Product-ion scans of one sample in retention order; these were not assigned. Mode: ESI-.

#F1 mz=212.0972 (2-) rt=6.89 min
122.0233 / 0.03
137.0342 / 0.50
138.0404 / 0.04
152.0445 / 0.02
153.0515 / 0.14
168.0846 / 0.07
169.0908 / 0.28
170.0972 / 0.09
194.0858 / 0.02
212.0967 / 1.00

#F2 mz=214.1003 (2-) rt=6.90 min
122.0232 / 0.04
123.0269 / 0.07
137.0342 / 0.54
138.0380 / 1.00
139.0439 / 0.07
153.0508 / 0.17
154.0550 / 0.32
167.1056 / 0.08
169.0913 / 0.06
170.0951 / 0.50
171.1005 / 0.89
179.0278 / 0.04
195.0894 / 0.05
196.0955 / 0.07

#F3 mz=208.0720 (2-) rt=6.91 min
122.0232 / 0.02
137.0342 / 0.53
152.0452 / 0.23
161.0705 / 0.03
165.0656 / 0.42
190.0612 / 0.04
208.0717 / 1.00

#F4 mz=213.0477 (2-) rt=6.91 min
107.0360 / 0.05
122.0235 / 0.05
137.0342 / 1.00
138.0405 / 0.08
153.0513 / 0.32
166.1017 / 0.04
169.0907 / 0.26
170.0970 / 0.60
195.0924 / 0.04

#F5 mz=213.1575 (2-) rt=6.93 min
122.0232 / 0.05
137.0342 / 1.00
138.0402 / 0.06
153.0513 / 0.29
166.1021 / 0.04
169.0907 / 0.34
170.0970 / 0.76
195.0921 / 0.05

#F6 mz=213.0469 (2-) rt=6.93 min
107.0357 / 0.04
122.0233 / 0.05
137.0342 / 1.00
138.0405 / 0.08
153.0513 / 0.34
166.1017 / 0.06
169.0907 / 0.34
170.0970 / 0.71
195.0921 / 0.05

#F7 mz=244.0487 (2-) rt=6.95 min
99.1098 / 0.04
137.0342 / 0.11
141.8110 / 0.05
165.0654 / 0.16
208.0717 / 1.00
224.7346 / 0.05

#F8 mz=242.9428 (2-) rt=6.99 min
118.9650 / 0.04
146.9598 / 0.74
174.9548 / 1.00

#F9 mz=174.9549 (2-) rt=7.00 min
118.9648 / 0.21
146.9598 / 1.00
174.9549 / 0.10

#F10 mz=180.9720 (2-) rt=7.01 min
92.9923 / 0.36
112.9842 / 0.87
136.9822 / 1.00
180.9723 / 0.25

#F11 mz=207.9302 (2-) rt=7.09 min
63.9597 / 0.05
72.9449 / 0.06
77.1010 / 0.06
83.0371 / 0.06
87.9239 / 0.71
88.8930 / 0.05
98.2443 / 0.05
103.9188 / 1.00
104.9266 / 0.11
105.9348 / 0.09
106.9422 / 0.09
118.9423 / 0.07
123.9450 / 0.14
127.8686 / 0.07
137.0344 / 0.37
152.0450 / 0.15
165.0658 / 0.20
179.9352 / 0.23

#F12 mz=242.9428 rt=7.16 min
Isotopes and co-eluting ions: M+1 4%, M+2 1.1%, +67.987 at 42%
118.9646 / 0.06
146.9597 / 0.68
174.9548 / 1.00

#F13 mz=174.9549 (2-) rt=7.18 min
118.9648 / 0.21
146.9597 / 1.00
174.9548 / 0.10

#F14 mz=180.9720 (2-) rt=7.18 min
92.9924 / 0.34
112.9842 / 0.96
136.9822 / 1.00
180.9725 / 0.26

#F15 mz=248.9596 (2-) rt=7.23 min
112.9842 / 1.00
165.0909 / 0.14
220.9229 / 0.05

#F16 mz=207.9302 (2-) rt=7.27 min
55.7598 / 0.06
87.9239 / 0.71
88.9315 / 0.10
90.6987 / 0.05
97.3095 / 0.06
103.9187 / 1.00
104.9265 / 0.16
105.9345 / 0.16
106.9424 / 0.09
118.9427 / 0.07
123.9448 / 0.13
137.0338 / 0.10
165.0651 / 0.11
179.9345 / 0.23

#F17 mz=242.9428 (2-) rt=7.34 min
118.9646 / 0.05
146.9597 / 0.70
174.9548 / 1.00

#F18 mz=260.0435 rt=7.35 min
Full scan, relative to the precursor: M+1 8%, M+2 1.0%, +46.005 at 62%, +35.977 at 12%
62.9628 / 0.09
76.9784 / 0.08
78.9576 / 0.43
93.9812 / 0.04
109.0046 / 1.00
260.0435 / 0.26

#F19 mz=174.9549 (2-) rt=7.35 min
118.9648 / 0.19
146.9597 / 1.00
174.9549 / 0.10

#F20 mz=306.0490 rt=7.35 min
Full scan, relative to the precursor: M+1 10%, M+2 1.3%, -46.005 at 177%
61.0200 / 0.14
78.9577 / 0.25
109.0045 / 0.98
250.0174 / 0.12
260.0441 / 1.00
288.7323 / 0.12

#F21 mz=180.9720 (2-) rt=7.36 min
92.9186 / 0.04
92.9924 / 0.33
112.9841 / 0.88
136.9822 / 1.00
180.9725 / 0.21

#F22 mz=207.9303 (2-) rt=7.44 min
58.9791 / 0.06
60.0416 / 0.06
76.0058 / 0.06
87.9240 / 0.84
90.9628 / 0.06
103.9188 / 1.00
104.9265 / 0.17
105.9345 / 0.11
106.9427 / 0.11
118.9427 / 0.13
123.9447 / 0.19
149.0386 / 0.06
165.0654 / 0.10
179.9344 / 0.17

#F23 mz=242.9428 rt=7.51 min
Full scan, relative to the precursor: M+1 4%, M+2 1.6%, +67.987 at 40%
118.9649 / 0.05
146.9598 / 0.65
174.9548 / 1.00

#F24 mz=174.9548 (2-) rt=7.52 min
118.9648 / 0.20
146.9598 / 1.00
174.9548 / 0.10

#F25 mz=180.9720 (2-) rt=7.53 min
92.9923 / 0.29
112.9842 / 0.89
136.9822 / 1.00
180.9720 / 0.23

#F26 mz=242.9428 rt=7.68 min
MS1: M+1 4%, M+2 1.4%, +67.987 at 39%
118.9652 / 0.06
146.9598 / 0.66
174.9548 / 1.00

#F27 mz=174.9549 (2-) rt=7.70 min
118.9649 / 0.21
146.9598 / 1.00
174.9548 / 0.10

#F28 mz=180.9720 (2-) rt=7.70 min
92.9924 / 0.36
112.9842 / 0.87
136.9823 / 1.00
180.9723 / 0.22

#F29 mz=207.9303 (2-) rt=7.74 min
62.2198 / 0.06
62.4803 / 0.06
63.6233 / 0.06
63.8390 / 0.07
64.6477 / 0.07
67.6796 / 0.06
68.1681 / 0.06
71.2263 / 0.06
87.9240 / 0.71
90.2958 / 0.06
103.9188 / 1.00
104.9269 / 0.11
105.9349 / 0.08
106.9419 / 0.12
115.4022 / 0.07
118.9420 / 0.10
123.9448 / 0.18
158.4870 / 0.08
179.9352 / 0.20

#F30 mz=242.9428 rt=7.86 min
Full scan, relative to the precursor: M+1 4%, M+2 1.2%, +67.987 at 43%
118.9645 / 0.05
146.9598 / 0.74
174.9548 / 1.00

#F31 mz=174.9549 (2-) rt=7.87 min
118.9649 / 0.20
146.9598 / 1.00
174.9550 / 0.11

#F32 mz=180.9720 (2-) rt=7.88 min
92.9924 / 0.35
112.9842 / 0.85
136.9822 / 1.00
180.9722 / 0.22

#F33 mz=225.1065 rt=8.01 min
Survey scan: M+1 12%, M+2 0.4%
107.0363 / 0.03
137.0343 / 0.61
152.0449 / 0.06
182.1004 / 0.15
225.1064 / 1.00

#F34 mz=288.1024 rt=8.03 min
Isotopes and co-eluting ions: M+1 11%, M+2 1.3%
61.9870 / 1.00

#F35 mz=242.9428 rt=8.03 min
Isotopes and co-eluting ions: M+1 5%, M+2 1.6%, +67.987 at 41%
118.9651 / 0.07
146.9598 / 0.70
174.9548 / 1.00

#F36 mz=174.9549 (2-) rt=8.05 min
118.9649 / 0.21
146.9598 / 1.00
174.9549 / 0.10

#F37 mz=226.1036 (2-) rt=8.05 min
108.0396 / 0.04
137.0343 / 0.77
138.0380 / 1.00
152.0449 / 0.08
153.0482 / 0.11
153.0613 / 0.04
182.1005 / 0.06
183.1038 / 0.45
208.0997 / 0.07

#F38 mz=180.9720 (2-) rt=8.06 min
92.9923 / 0.37
112.9842 / 0.84
136.9822 / 1.00
180.9723 / 0.25

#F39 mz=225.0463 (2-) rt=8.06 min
137.0342 / 1.00
152.0448 / 0.11
182.1002 / 0.27

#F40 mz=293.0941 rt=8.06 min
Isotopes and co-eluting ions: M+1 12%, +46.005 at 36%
137.0342 / 0.18
182.1004 / 0.04
225.1065 / 1.00

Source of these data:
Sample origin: Homo sapiens
Instrument: Thermo Q Exactive HF hybrid Orbitrap
Material: stool
Method: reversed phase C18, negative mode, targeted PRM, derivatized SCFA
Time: mid-childhood
Clinical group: no peanut allergy
This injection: treatment: control_mid-childhood; chromatography: Reversed phase; Acquity BEH C18 (150 x 2mm, 1.7um)
Project: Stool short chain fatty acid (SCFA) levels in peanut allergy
